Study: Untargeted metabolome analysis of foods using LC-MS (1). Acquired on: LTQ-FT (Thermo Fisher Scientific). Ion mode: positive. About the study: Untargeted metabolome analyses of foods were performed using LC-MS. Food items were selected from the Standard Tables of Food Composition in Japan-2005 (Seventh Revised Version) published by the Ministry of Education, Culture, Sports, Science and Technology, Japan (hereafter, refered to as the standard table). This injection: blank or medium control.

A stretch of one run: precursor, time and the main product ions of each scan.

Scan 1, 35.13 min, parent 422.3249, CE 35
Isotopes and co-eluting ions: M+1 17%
391.034:100 344.103:41 299.129:30 381.055:19 227.959:17 352.019:11 222.878:9

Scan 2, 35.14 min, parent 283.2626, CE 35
265.234:100 247.237:38 176.891:16 241.271:12 133.024:11 109.074:11 149.057:8 123.120:7 213.245:6 141.128:5

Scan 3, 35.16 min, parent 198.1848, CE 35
97.023:100 82.997:77 156.944:74 121.028:66 179.979:65 106.981:59 94.953:52 81.082:45 163.142:43 100.058:41

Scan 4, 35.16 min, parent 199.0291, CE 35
157.895:100 181.029:34 163.037:15 83.050:12 106.957:9 96.961:9 154.105:8 80.945:7 108.936:7 110.906:6

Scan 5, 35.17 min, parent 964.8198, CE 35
941.411:100 945.530:34 854.945:14 603.261:9 938.248:5 505.798:4

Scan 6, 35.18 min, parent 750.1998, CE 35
734.055:100 737.582:81 722.507:63 738.245:35

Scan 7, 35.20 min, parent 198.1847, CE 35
107.011:100 82.968:97 128.084:93 99.890:88 79.109:85 163.209:77 121.035:77 110.945:74 125.100:61 97.033:49

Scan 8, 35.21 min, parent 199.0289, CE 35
157.971:100 180.958:20 121.055:13 93.021:10 110.920:9 96.978:9 114.136:8 95.063:6 108.064:5 163.210:5

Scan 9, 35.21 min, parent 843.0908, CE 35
780.179:100 361.121:53

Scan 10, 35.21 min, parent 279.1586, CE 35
204.927:100 204.255:17 261.224:15 233.248:11 251.004:10 166.905:6 237.302:5 203.151:5 237.984:5 270.193:4

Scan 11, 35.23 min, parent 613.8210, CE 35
604.869:100 282.144:47 391.242:33 559.642:13 415.422:12 555.261:9

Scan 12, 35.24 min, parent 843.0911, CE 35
815.741:100 415.975:59

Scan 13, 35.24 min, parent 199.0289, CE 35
157.901:100 96.897:9 110.949:8 107.059:8 68.883:7 163.126:6 171.150:6 114.128:6 66.953:6 99.985:5

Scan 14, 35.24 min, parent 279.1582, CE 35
204.903:100 149.133:25 261.120:18 167.107:10 236.185:8 265.222:4 251.117:3 120.914:3 207.102:3 193.232:3

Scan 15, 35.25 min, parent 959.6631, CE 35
932.470:100 879.115:61

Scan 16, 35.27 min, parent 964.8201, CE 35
442.681:100

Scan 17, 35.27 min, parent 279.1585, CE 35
204.949:100 167.005:30 148.858:22 261.164:21 235.056:8 237.918:4 221.229:3 162.182:2 135.966:2

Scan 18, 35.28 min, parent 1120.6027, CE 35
1008.903:100 990.041:89 778.116:64 879.048:51 778.770:42

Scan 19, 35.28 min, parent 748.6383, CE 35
708.978:100 730.552:63

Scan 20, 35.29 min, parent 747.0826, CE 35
701.165:100 501.229:61 707.108:57 672.519:57 687.813:46 667.726:26 729.721:21 728.832:20 637.589:18

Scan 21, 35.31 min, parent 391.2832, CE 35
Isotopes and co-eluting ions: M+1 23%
149.117:100 149.922:34 166.983:33 260.835:31 279.320:28 375.239:28 121.978:16 220.205:16 261.706:16 201.980:11

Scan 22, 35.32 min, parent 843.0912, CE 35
768.605:100 632.861:98 770.610:77 832.496:17

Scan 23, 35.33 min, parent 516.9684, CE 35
499.120:100 508.049:87 509.243:59

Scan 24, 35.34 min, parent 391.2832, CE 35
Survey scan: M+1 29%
148.961:100 149.868:71 167.053:58 279.168:51 213.229:37 279.998:30 361.237:25 261.755:20 168.003:18 260.186:12

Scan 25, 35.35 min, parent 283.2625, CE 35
247.129:100 240.992:69 177.081:56 121.114:52 236.913:40 169.996:33 261.932:33 169.049:33 226.890:28 235.811:21

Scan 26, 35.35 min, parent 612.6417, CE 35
599.113:100 579.309:97 357.308:64 517.527:47 576.781:39 371.040:33 569.546:29 595.180:25 516.222:22 588.760:16

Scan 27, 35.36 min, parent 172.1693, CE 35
130.872:100 153.960:16 125.841:3 112.944:2 156.804:2 85.988:1 129.033:1

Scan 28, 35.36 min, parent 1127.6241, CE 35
542.955:100

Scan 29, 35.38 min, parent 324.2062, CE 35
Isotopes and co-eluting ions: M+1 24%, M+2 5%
268.214:100 212.049:2

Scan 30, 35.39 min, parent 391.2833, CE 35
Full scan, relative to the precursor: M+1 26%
148.852:100 279.780:62 343.162:45 356.754:37 375.703:24 375.003:21 149.830:19 113.896:11 369.108:11 374.048:11

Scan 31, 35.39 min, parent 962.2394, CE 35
302.330:100

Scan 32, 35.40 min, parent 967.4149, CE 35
391.060:100 958.872:35 957.074:20

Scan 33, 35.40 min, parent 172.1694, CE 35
131.057:100 154.140:12 144.117:12 128.922:7 97.911:5

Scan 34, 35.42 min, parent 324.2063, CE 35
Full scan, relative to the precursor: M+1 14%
268.197:100 212.137:3

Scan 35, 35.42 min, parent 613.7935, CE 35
608.089:100 566.982:65 455.246:57 578.013:49 528.460:43 414.878:33

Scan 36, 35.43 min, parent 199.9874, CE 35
158.910:100 182.171:1 176.790:1

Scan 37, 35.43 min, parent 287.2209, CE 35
269.182:100 225.015:64 227.139:18 202.987:15 241.243:10 225.924:9 215.025:9 270.191:8 124.914:7 160.927:7

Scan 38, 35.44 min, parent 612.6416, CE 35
594.596:100 588.152:73 381.265:57 595.321:54 566.519:49 327.724:35 567.190:22 430.949:22 232.905:21 419.699:20

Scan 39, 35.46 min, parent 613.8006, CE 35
470.363:100 590.139:38 514.326:31 494.428:26 227.998:24 397.204:23 455.043:22 199.142:21 604.742:21 595.469:20

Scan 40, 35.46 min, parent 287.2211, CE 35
269.071:100 245.982:40 174.973:27 214.218:25 224.854:16 203.934:14 245.139:11 273.034:11 159.095:10 148.843:10

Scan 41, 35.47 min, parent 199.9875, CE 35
158.900:100 182.048:4 183.051:2

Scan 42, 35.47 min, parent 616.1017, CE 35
583.321:100 555.030:24 555.912:17 550.806:15 579.362:11 600.087:11 570.648:9 607.186:6 235.164:6 526.543:5

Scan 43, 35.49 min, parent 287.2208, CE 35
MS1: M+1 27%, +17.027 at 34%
268.918:100 199.155:87 269.941:46 240.863:40 246.194:27 259.146:25 225.188:24 175.002:24 205.009:23 256.288:23

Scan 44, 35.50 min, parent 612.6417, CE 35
595.224:100 594.560:65 510.507:58 593.682:52 576.116:32 565.872:31 358.275:23 513.088:22 315.219:21 567.513:17

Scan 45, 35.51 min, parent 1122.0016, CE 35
990.161:100 890.056:54 877.934:25 879.037:22 778.105:13 780.675:12 891.295:7 766.487:4 934.603:4 638.651:3

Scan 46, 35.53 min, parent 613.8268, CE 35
355.294:100 587.795:95 595.794:72 595.111:53 568.214:42 427.056:28 351.254:23 590.875:17 325.802:17 596.398:17

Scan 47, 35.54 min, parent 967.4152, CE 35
931.378:100 458.008:66 738.796:37

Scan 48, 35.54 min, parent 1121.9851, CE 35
778.513:100 990.086:48 878.451:38 667.153:31 991.263:24

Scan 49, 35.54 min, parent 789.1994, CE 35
780.329:100 749.033:94 672.939:93 714.477:71 633.877:31 753.015:30 694.796:29 491.051:27 692.741:22

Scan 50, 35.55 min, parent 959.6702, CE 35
941.541:100 860.793:71 943.928:55

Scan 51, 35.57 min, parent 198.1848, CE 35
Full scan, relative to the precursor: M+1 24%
97.033:100 83.096:60 180.096:58 111.027:56 121.062:45 128.054:45 138.104:28 95.073:26 156.930:25 85.957:24

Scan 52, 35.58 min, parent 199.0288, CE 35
157.936:100 181.083:32 111.018:12 107.113:11 83.089:10 94.872:8 97.003:8 162.922:6 81.060:5 120.876:5

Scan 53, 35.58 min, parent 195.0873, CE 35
137.984:100 133.027:16 177.019:13 154.005:10 150.957:4 135.037:3 152.920:3 138.853:2 173.879:1 163.039:1

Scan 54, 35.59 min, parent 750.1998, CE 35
731.611:100 710.257:52

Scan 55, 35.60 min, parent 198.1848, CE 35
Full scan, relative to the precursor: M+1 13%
95.088:100 106.944:61 96.945:55 100.129:54 113.873:50 156.960:45 81.021:43 121.017:42 128.054:32 84.927:31

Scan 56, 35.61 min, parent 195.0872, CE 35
137.981:100 177.221:20 133.073:12 153.914:9 151.162:6 88.926:6 138.930:3 167.191:3 106.925:2 135.033:2

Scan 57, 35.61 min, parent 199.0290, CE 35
157.970:100 121.110:26 181.159:17 128.033:13 111.998:11 125.132:9 113.999:5

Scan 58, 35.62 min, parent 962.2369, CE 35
951.232:100 911.812:44 737.071:18 874.000:14

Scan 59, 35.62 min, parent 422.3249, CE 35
391.084:100 393.762:39 405.146:38 377.246:28 404.086:25 148.837:20 391.997:19 297.204:18 349.090:10 379.979:7

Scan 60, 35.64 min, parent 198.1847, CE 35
82.971:100 97.017:94 121.092:73 107.009:64 92.997:49 94.937:47 157.054:47 111.008:45 113.957:36 68.920:35

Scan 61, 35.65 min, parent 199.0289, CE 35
158.009:100 80.894:18 106.956:12 180.955:11 110.981:8 98.982:6 114.019:6 120.891:6 97.043:5 68.913:4

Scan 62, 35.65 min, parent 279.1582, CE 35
204.767:100 148.898:12 261.066:10 166.948:9 251.204:4 233.124:3 175.225:2 221.003:2 189.070:1 223.126:1

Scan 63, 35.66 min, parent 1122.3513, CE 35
990.104:100 890.017:34 778.367:16 991.068:15 449.213:11 879.178:9 653.656:7 878.250:6 789.792:5 677.970:4

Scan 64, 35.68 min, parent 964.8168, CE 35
749.803:100 864.127:84 945.263:34

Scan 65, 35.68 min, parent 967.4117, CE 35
917.846:100 356.203:52 921.672:30 463.627:25

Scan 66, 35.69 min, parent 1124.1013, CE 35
891.204:100 990.040:87 1121.804:50 654.423:47 987.010:24 976.354:22 1108.123:22

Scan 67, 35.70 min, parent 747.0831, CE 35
692.794:100 682.606:55 710.762:48 571.340:31 476.281:23 629.738:22 503.353:16

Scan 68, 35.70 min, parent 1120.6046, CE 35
544.269:100 990.109:54

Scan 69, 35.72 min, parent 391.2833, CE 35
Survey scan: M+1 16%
148.987:100 166.980:63 280.007:45 150.050:28 374.191:28 278.851:21 155.105:14 374.895:14 206.908:12 262.082:7

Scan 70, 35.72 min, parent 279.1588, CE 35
204.892:100 149.061:18 166.903:11 261.106:10 233.170:5 223.006:4 174.891:3 251.098:3 262.170:3 238.198:2

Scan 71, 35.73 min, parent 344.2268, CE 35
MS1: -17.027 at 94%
327.219:100 326.128:2 320.830:2

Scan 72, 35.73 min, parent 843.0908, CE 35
473.607:100 618.548:38

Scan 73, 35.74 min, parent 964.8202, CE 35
950.742:100 956.836:93 946.786:74 947.679:34 836.749:23 850.213:19 943.003:17

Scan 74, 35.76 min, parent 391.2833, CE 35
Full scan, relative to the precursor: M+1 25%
149.982:100 149.014:87 280.160:65 383.104:30 374.142:26 278.944:21 261.759:14 345.980:11 260.972:11 167.991:8

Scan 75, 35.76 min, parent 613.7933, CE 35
595.862:100 575.662:73 572.960:69 397.081:50 367.394:29 473.322:28 577.768:22 329.786:20 429.071:13 324.374:11

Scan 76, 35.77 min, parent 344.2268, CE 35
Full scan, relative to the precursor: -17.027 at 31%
327.311:100 298.237:8 286.263:5 326.091:5 298.945:5

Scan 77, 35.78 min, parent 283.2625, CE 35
265.206:100 224.778:21 247.277:17 165.169:14 241.201:12 194.910:11 94.881:10 177.184:10 132.989:6 182.960:6

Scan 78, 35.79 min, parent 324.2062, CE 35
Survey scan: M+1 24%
268.132:100 212.105:3

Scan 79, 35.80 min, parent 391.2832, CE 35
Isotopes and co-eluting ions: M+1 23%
148.933:100 280.090:41 168.009:35 150.037:25 374.766:12 383.050:12 260.930:12 166.831:11 278.981:11 204.949:10

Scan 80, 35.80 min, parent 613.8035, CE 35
595.099:100 571.559:71 356.185:61 357.242:53 481.056:47 595.910:37 555.110:35 482.809:25 604.996:24 386.268:21

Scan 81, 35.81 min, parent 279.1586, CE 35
204.900:100 261.137:19 149.088:18 166.829:10 200.952:6 238.056:6 221.147:5 243.142:3 233.193:3 270.014:3

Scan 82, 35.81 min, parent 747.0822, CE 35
729.057:100 689.245:64 282.899:52 620.836:50 700.971:44 681.734:19 684.751:18

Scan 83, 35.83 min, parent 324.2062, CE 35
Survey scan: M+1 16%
268.152:100 212.173:2

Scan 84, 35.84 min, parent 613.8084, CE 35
566.855:100 595.145:86 527.739:82 455.279:76 550.798:23

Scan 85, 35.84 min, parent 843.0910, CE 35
399.505:100 329.446:76 796.827:44

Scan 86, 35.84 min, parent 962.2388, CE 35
493.314:100

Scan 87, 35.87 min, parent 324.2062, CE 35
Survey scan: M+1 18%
268.160:100 212.112:2

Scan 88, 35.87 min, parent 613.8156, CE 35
591.310:100 582.958:98 596.193:83 455.354:38 578.056:34 439.136:20 572.864:19 605.155:15 329.085:14

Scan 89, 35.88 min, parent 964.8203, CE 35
853.716:100 946.785:33 290.166:18

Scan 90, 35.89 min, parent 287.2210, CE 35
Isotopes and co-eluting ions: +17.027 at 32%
269.017:100 174.978:29 199.091:27 227.005:20 245.907:20 223.018:19 161.094:19 124.914:19 179.182:11 224.865:10

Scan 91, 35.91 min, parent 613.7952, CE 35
357.234:100 523.068:76 595.638:69 327.369:68 415.349:57 308.992:56 373.439:42

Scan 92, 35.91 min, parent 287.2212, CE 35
245.962:100 141.147:86 246.860:66 187.021:64 270.162:45

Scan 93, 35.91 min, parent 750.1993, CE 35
707.951:100 713.606:56 720.088:24

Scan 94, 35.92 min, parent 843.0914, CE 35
276.387:100 742.833:67 717.001:65 814.552:43

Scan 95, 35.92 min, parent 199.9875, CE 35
158.969:100 181.921:5 181.076:2

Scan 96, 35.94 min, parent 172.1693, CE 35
130.898:100 155.070:32 143.998:13 79.965:8

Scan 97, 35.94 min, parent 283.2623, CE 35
265.191:100 247.239:50 132.860:19 177.082:16 241.129:15 242.070:12 129.005:5 107.030:4 95.010:4 80.996:4

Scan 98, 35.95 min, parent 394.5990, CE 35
350.977:100 302.976:65 348.389:63 281.043:63 377.195:56 211.077:42 218.250:40 210.067:38 299.226:29 366.937:22

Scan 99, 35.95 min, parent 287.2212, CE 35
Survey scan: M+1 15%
269.165:100 240.982:19 174.951:14 261.000:13 101.006:13 213.186:13 225.019:10 223.200:10 245.801:10 243.974:8

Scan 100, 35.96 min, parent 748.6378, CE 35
730.858:100 655.986:90 712.239:43 485.347:41 694.070:31 380.028:21

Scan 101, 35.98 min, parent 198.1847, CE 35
110.860:100 156.891:90 83.091:76 92.937:72 121.055:65 96.862:59 106.932:48 140.991:31 134.912:28 125.059:25

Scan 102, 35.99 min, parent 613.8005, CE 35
596.696:100 506.341:71 438.832:63 358.132:62 570.739:59 568.429:52 605.200:49 281.329:35 584.222:31 309.125:24

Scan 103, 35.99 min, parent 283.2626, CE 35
265.229:100 247.204:29 236.971:15 176.918:14 149.108:11 242.049:11 132.875:10 120.916:10 191.175:9 274.129:8

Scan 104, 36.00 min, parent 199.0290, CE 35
157.857:100 115.052:16 96.951:16 120.962:15 82.921:12 95.011:10 180.991:9 196.049:8 69.977:8 109.064:7

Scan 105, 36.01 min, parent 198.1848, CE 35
96.984:100 82.877:88 106.954:78 111.005:44 157.046:38 80.982:35 163.077:33 125.126:29 128.149:27 95.044:23

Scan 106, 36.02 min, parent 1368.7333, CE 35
520.114:100 1350.471:60 1072.594:58 825.091:38

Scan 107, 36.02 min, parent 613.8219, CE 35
605.377:100 596.176:51 549.375:31 568.020:17 309.057:15 455.258:15 606.571:10

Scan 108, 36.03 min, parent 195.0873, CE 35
138.014:100 132.952:12 153.827:9 176.974:6 88.908:6 167.019:3 163.142:1

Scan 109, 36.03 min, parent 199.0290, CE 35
157.847:100 180.878:14 83.083:12 95.062:9 106.890:8 110.972:6 114.118:6 163.074:5 139.083:5 93.043:4

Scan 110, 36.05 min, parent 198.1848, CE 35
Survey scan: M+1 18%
96.993:100 82.934:79 106.999:63 180.068:62 93.001:52 156.927:51 99.872:43 113.918:38 121.028:38 111.005:33

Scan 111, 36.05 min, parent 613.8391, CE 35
550.630:100 605.182:42 596.266:39 599.754:39 602.704:31 597.554:28 435.077:24 279.074:23 356.928:19 455.092:16

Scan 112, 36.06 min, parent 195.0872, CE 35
137.923:100 153.980:16 133.021:14 138.989:13 167.154:7 89.110:6 186.112:4 110.120:3 149.048:2

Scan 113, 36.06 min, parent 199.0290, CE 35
157.845:100 180.912:24 107.105:18 120.978:15 96.998:11 94.979:11 82.987:9 68.962:8 162.911:6 111.013:6

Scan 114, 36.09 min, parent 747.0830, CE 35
650.497:100 712.234:91 734.633:68 596.946:63 294.879:52 691.513:33 624.858:30 587.324:29 690.551:25 661.868:20

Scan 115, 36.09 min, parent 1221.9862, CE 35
1090.123:100 989.961:31 889.933:14 978.099:14 879.380:13 878.119:10 778.182:8 787.455:8 767.272:7 758.060:6

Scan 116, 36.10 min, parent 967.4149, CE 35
438.226:100 815.797:99 828.913:65

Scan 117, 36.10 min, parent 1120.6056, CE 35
968.907:100 1074.476:99 990.004:63 728.679:50 960.307:49 1117.689:36 878.003:29 897.310:21 883.781:15

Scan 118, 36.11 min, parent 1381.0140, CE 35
1342.680:100
